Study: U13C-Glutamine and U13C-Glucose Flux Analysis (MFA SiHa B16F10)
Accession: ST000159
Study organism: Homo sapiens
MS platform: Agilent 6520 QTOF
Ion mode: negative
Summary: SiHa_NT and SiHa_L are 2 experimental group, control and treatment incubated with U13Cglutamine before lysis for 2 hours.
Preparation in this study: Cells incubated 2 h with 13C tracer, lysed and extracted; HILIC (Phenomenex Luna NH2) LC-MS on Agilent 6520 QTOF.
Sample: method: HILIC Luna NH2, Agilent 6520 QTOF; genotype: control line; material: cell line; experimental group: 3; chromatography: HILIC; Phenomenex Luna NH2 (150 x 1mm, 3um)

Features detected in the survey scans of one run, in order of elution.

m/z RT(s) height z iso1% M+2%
366.105 248 1.2e3 - - -
182.074 249 2.0e3 - - -
122.045 249 1.6e3 - - -
444.235 249 1.5e3 - - -
343.163 249 1.3e3 - - -
60.045 249 1.3e3 - - -
806.520 249 1.1e3 - - -
712.492 250 3.6e3 1 41 -
433.147 250 2.8e3 - - -
376.144 250 2.3e3 - - -
907.537 250 1.5e3 - - -
148.049 250 1.4e3 - - -
136.015 250 1.3e3 - - -
381.078 250 1.3e3 - - -
489.291 251 1.2e3 - - -
183.072 251 1.1e3 - - -
782.544 251 1.1e3 - - -
910.554 252 3.2e3 - - -
213.184 252 1.8e3 - - -
188.987 252 1.7e3 - - -
880.022 252 1.6e3 - - -
270.214 252 1.2e3 - - -
299.257 253 2.2e3 - - -
831.508 253 2.1e3 1 77 -
455.289 253 1.5e3 - - -
567.216 253 1.3e3 - - -
161.045 254 2.7e3 - - -
245.096 254 2.1e3 - - -
403.138 254 1.4e3 - - -
572.217 254 1.3e3 - - -
733.524 254 1.2e3 - - -
909.553 255 3.5e3 - - -
912.565 255 3.3e3 1 54 -
840.553 255 3.2e3 - - -
805.488 255 2.3e3 - - -
809.510 255 2.3e3 - - -
819.539 255 2.2e3 - - -
151.042 255 1.9e3 - - -
827.574 255 1.9e3 - - -
166.059 255 1.8e3 - - -
896.576 255 1.8e3 - - -
897.573 255 1.7e3 - - -
146.081 255 1.4e3 - - -
563.226 255 1.4e3 - - -
876.558 255 1.2e3 - - -
436.166 255 1.2e3 - - -
849.571 255 1.1e3 - - -
823.537 255 1.1e3 - - -
892.584 256 2.3e3 - - -
816.541 256 2.2e3 1 59 -
898.578 256 1.7e3 1 64 57
766.538 256 1.6e3 - - -
815.564 256 1.5e3 - - -
901.558 256 1.1e3 - - -
842.550 257 3.5e3 1 76 86
892.592 257 2.4e3 - - -
895.578 257 1.8e3 - - -
894.576 257 1.7e3 - - -
812.522 257 1.6e3 1 73 -
249.056 257 1.4e3 - - -
482.286 258 2.7e3 - - -
846.562 258 2.5e3 - - -
573.214 258 2.4e3 - - -
850.553 258 2.0e3 1 68 -
820.543 258 1.7e3 - - -
700.550 258 1.3e3 - - -
828.575 258 1.3e3 - - -
547.221 258 1.0e3 - - -
873.572 259 2.5e3 - - -
848.568 259 2.4e3 - - -
841.552 259 2.3e3 - - -
270.144 259 1.3e3 - - -
875.564 259 1.1e3 - - -
258.152 259 1.1e3 - - -
911.569 260 2.8e3 - - -
814.540 260 2.1e3 - - -
818.544 260 1.6e3 - - -
290.046 260 1.4e3 - - -
245.134 260 1.2e3 - - -
849.560 260 1.1e3 - - -
436.171 260 1.1e3 - - -
118.139 260 1.0e3 - - -
867.554 261 2.6e3 - - -
371.157 261 2.3e3 - - -
298.150 261 2.0e3 - - -
168.066 261 1.9e3 - - -
822.546 261 1.5e3 - - -
914.574 261 1.3e3 - - -
186.081 261 1.3e3 - - -
293.176 262 2.8e3 1 28 -
299.105 262 2.3e3 - - -
874.567 262 2.2e3 - - -
876.572 262 1.3e3 1 58 54
767.543 262 1.1e3 - - -
368.071 262 1.0e3 - - -
893.578 263 2.2e3 - - -
357.151 263 1.3e3 - - -
891.573 264 3.7e3 - - -
117.037 264 2.6e3 - - -
701.583 264 1.1e3 - - -
428.183 264 1.1e3 - - -
309.169 264 1.1e3 - - -
816.555 265 1.7e3 - - -
214.088 265 1.6e3 - - -
227.085 267 1.8e3 - - -
568.492 269 1.6e3 - - -
230.123 269 1.2e3 - - -
120.040 270 1.9e3 - - -
343.160 271 1.0e3 - - -
299.095 272 2.1e3 - - -
229.092 273 1.6e3 - - -
166.055 273 1.1e3 - - -
239.074 274 3.3e3 - - -
213.084 274 1.8e3 - - -
912.575 274 1.3e3 - - -
485.236 274 1.1e3 - - -
421.227 274 1.1e3 - - -
152.041 275 2.0e3 - - -
212.082 275 2.0e3 - - -
271.226 275 1.8e3 - - -
428.177 275 1.6e3 - - -
389.128 275 1.1e3 - - -
876.589 275 1.1e3 - - -
198.074 276 2.6e3 - - -
297.138 276 2.1e3 - - -
365.118 276 1.9e3 - - -
243.061 276 1.8e3 - - -
359.122 276 1.4e3 - - -
205.159 276 1.3e3 - - -
599.231 277 3.8e3 1 48 -
304.041 278 1.8e3 - - -
220.055 278 1.3e3 - - -
479.173 279 1.5e3 - - -
870.582 280 1.9e3 - - -
200.081 280 1.5e3 - - -
352.855 280 1.1e3 - - -
871.568 281 1.5e3 - - -
345.128 282 1.3e3 - - -
138.019 282 1.2e3 - - -
290.041 283 1.7e3 - - -
436.166 283 1.4e3 - - -
848.610 284 3.7e3 - - -
253.123 284 2.9e3 - - -
212.078 284 2.1e3 - - -
272.103 284 1.8e3 - - -
805.567 284 1.8e3 - - -
872.582 284 1.6e3 - - -
227.080 284 1.4e3 - - -
146.079 284 1.2e3 - - -
911.583 284 1.2e3 - - -
328.144 286 3.7e3 1 22 -
466.177 286 1.8e3 - - -
335.138 286 1.3e3 - - -
794.556 286 1.2e3 - - -
387.168 287 1.5e3 - - -
269.212 287 1.3e3 - - -
229.093 288 1.5e3 - - -
821.581 289 1.4e3 1 64 -
871.581 289 1.4e3 - - -
849.604 290 1.8e3 - - -
436.166 290 1.3e3 - - -
789.534 291 2.1e3 - - -
261.082 291 1.1e3 - - -
390.812 291 1.1e3 - - -
212.075 292 1.8e3 - - -
594.508 292 1.8e3 1 38 -
284.117 292 1.5e3 - - -
534.487 292 1.1e3 - - -
286.103 293 1.2e3 - - -
319.127 293 1.1e3 - - -
253.124 294 2.6e3 - - -
874.614 294 2.5e3 - - -
318.140 294 1.7e3 - - -
841.568 294 1.4e3 - - -
875.597 294 1.2e3 - - -
867.574 295 2.8e3 - - -
367.109 296 1.1e3 - - -
873.614 297 3.5e3 - - -
352.154 298 2.7e3 - - -
103.055 299 1.6e3 - - -
354.853 299 1.0e3 - - -
319.116 300 1.1e3 - - -
115.075 300 1.1e3 - - -
287.105 301 1.4e3 - - -
275.104 301 1.0e3 - - -
818.566 302 3.7e3 - - -
342.144 302 3.0e3 - - -
184.072 302 1.8e3 - - -
318.134 302 1.6e3 - - -
841.560 302 1.2e3 - - -
601.235 302 1.1e3 - - -
377.151 302 1.1e3 - - -
921.633 303 2.1e3 - - -
794.550 303 1.2e3 - - -
208.073 304 1.3e3 - - -
476.175 305 1.8e3 - - -
338.037 305 1.5e3 - - -
875.585 305 1.4e3 - - -
359.118 305 1.2e3 - - -
315.141 306 3.7e3 - - -
376.143 306 3.6e3 - - -
328.121 306 2.8e3 - - -
304.032 306 1.2e3 - - -
261.076 306 1.1e3 - - -
766.526 307 2.0e3 1 58 45
246.075 307 1.8e3 - - -
202.088 307 1.1e3 - - -
165.191 307 1.0e3 - - -
819.569 308 2.4e3 1 52 -
389.307 308 1.8e3 - - -
235.181 308 1.7e3 - - -
212.077 308 1.6e3 - - -
869.586 308 1.3e3 - - -
742.537 308 1.2e3 - - -
738.507 309 3.4e3 1 48 -
442.170 309 3.1e3 - - -
934.630 309 2.0e3 1 60 -
466.174 309 1.6e3 - - -
377.145 309 1.4e3 - - -
391.153 309 1.3e3 - - -
347.084 309 1.1e3 - - -
336.124 310 1.8e3 - - -
245.128 311 2.0e3 - - -
272.101 311 1.3e3 - - -
509.185 311 1.2e3 - - -
922.636 312 1.6e3 - - -
391.147 312 1.4e3 - - -
492.189 312 1.2e3 - - -
100.038 312 1.1e3 - - -
383.146 313 3.3e3 1 22 -
407.158 313 2.2e3 - - -
311.123 313 1.0e3 - - -
193.053 314 3.6e3 - - -
557.239 314 2.3e3 - - -
374.126 314 1.8e3 - - -
960.645 314 1.5e3 1 80 -
879.588 314 1.3e3 - - -
301.144 314 1.3e3 - - -
472.181 314 1.2e3 - - -
821.566 315 1.2e3 - - -
290.103 315 1.1e3 - - -
335.125 316 3.5e3 - - -
716.518 316 2.5e3 - - -
487.176 316 2.3e3 - - -
318.137 316 1.5e3 - - -
415.157 316 1.5e3 1 42 -
517.222 316 1.1e3 - - -
913.612 316 1.1e3 - - -
359.120 316 1.0e3 - - -
772.528 317 3.6e3 - - -
130.192 317 1.4e3 - - -
188.072 317 1.1e3 - - -
150.040 318 3.8e3 1 14 -
388.164 318 2.0e3 - - -
520.184 318 1.3e3 - - -
472.178 318 1.2e3 - - -
194.049 318 1.1e3 - - -
142.066 319 1.7e3 - - -
499.291 319 1.4e3 - - -
286.101 319 1.1e3 - - -
483.214 320 2.4e3 - - -
230.137 320 2.2e3 - - -
641.210 320 1.6e3 - - -
750.536 320 1.2e3 - - -
372.117 321 2.5e3 - - -
299.083 322 2.9e3 1 24 -
255.123 322 1.3e3 - - -
547.207 322 1.0e3 - - -
233.092 323 3.0e3 - - -
345.095 323 2.6e3 - - -
171.102 323 2.5e3 - - -
357.136 323 1.3e3 - - -
913.628 323 1.2e3 1 66 -
372.111 324 2.7e3 - - -
460.169 325 3.0e3 - - -
429.162 325 1.5e3 - - -
535.217 325 1.5e3 - - -
301.097 326 3.1e3 - - -
342.139 326 2.5e3 - - -
470.221 326 1.5e3 - - -
115.045 327 2.9e3 - - -
387.164 328 3.2e3 - - -
159.097 328 1.1e3 - - -
325.108 328 1.1e3 - - -
481.077 328 1.1e3 - - -
842.588 331 3.2e3 - - -
847.619 331 1.4e3 - - -
585.486 331 1.2e3 - - -
301.097 332 3.3e3 - - -
188.074 332 1.1e3 - - -
225.068 334 1.7e3 - - -
128.036 334 1.3e3 - - -
750.545 335 1.3e3 1 60 -
212.074 336 1.8e3 - - -
287.098 336 1.0e3 - - -
386.108 337 1.4e3 - - -
329.102 337 1.3e3 - - -
388.158 337 1.1e3 - - -
844.579 338 1.6e3 - - -
192.053 339 2.6e3 - - -
875.605 339 1.5e3 1 79 -
502.200 340 2.9e3 - - -
359.117 340 1.2e3 - - -
661.268 341 2.1e3 - - -
360.118 342 2.1e3 - - -
188.033 342 1.5e3 - - -
1152.708 342 1.1e3 - - -
389.141 343 3.6e3 - - -
152.043 343 3.0e3 - - -
344.118 343 1.5e3 - - -
272.101 343 1.3e3 - - -
762.554 343 1.1e3 - - -
662.246 343 1.1e3 - - -
230.046 344 1.6e3 - - -
386.104 345 1.3e3 - - -
843.591 346 1.8e3 - - -
177.042 346 1.6e3 - - -
182.046 346 1.4e3 - - -
619.289 346 1.0e3 - - -
1151.706 348 1.4e3 - - -
330.192 348 1.1e3 - - -
845.585 348 1.0e3 - - -
289.100 349 1.5e3 - - -
805.580 350 2.6e3 - - -
329.098 350 1.3e3 - - -
286.102 350 1.3e3 - - -
413.173 350 1.1e3 - - -
359.119 350 1.1e3 - - -
466.176 350 1.0e3 - - -
416.145 351 1.5e3 - - -
876.616 351 1.1e3 - - -
342.135 352 1.4e3 - - -
301.157 352 1.1e3 - - -
208.070 353 2.0e3 - - -
779.563 354 1.2e3 - - -
155.946 354 1.2e3 - - -
289.057 355 1.9e3 - - -
212.076 355 1.3e3 - - -
247.044 356 1.2e3 - - -
662.237 357 1.3e3 1 53 -
118.067 357 1.1e3 - - -
806.564 358 2.5e3 - - -
468.155 358 1.5e3 - - -
776.570 359 3.1e3 - - -
360.125 359 1.2e3 - - -
255.113 360 1.1e3 - - -
413.168 361 1.4e3 - - -
286.097 361 1.2e3 - - -
146.027 363 1.9e3 - - -
174.956 363 1.5e3 - - -
468.152 363 1.1e3 - - -
807.565 364 1.3e3 - - -
345.089 365 3.5e3 - - -
789.581 365 2.5e3 - - -
275.106 365 1.5e3 - - -
344.099 365 1.5e3 - - -
872.597 366 1.1e3 - - -
741.525 367 2.0e3 - - -
247.047 367 1.5e3 - - -
518.232 367 1.1e3 - - -
352.082 367 1.1e3 - - -
868.589 368 2.4e3 1 75 -
752.536 368 1.0e3 - - -
350.153 369 1.6e3 - - -
602.326 370 2.4e3 1 33 -
802.590 370 1.6e3 - - -
740.522 371 3.6e3 - - -
229.133 372 3.3e3 - - -
830.590 372 2.4e3 1 58 -
335.137 372 2.1e3 - - -
352.144 372 1.5e3 - - -
416.146 372 1.1e3 - - -
331.266 373 1.7e3 - - -
302.150 373 1.0e3 - - -
601.315 374 2.2e3 - - -
894.595 374 1.2e3 - - -
375.132 375 1.2e3 - - -
115.072 375 1.2e3 - - -
764.549 376 3.6e3 1 48 -
672.495 376 3.4e3 - - -
861.559 376 2.0e3 - - -
763.566 377 3.1e3 - - -
318.096 378 1.7e3 - - -
171.132 378 1.4e3 - - -
870.588 380 1.1e3 - - -
223.049 381 3.2e3 - - -
441.133 381 2.8e3 - - -
173.097 381 1.7e3 - - -
194.937 381 1.0e3 - - -
387.167 382 1.6e3 - - -
309.116 382 1.3e3 - - -
237.091 382 1.2e3 - - -
391.123 383 3.4e3 - - -
232.923 383 1.5e3 - - -
156.945 383 1.0e3 - - -
635.208 383 1.0e3 1 56 -
443.133 384 1.8e3 - - -
417.073 384 1.8e3 - - -
673.496 384 1.5e3 1 38 -
115.074 384 1.1e3 - - -
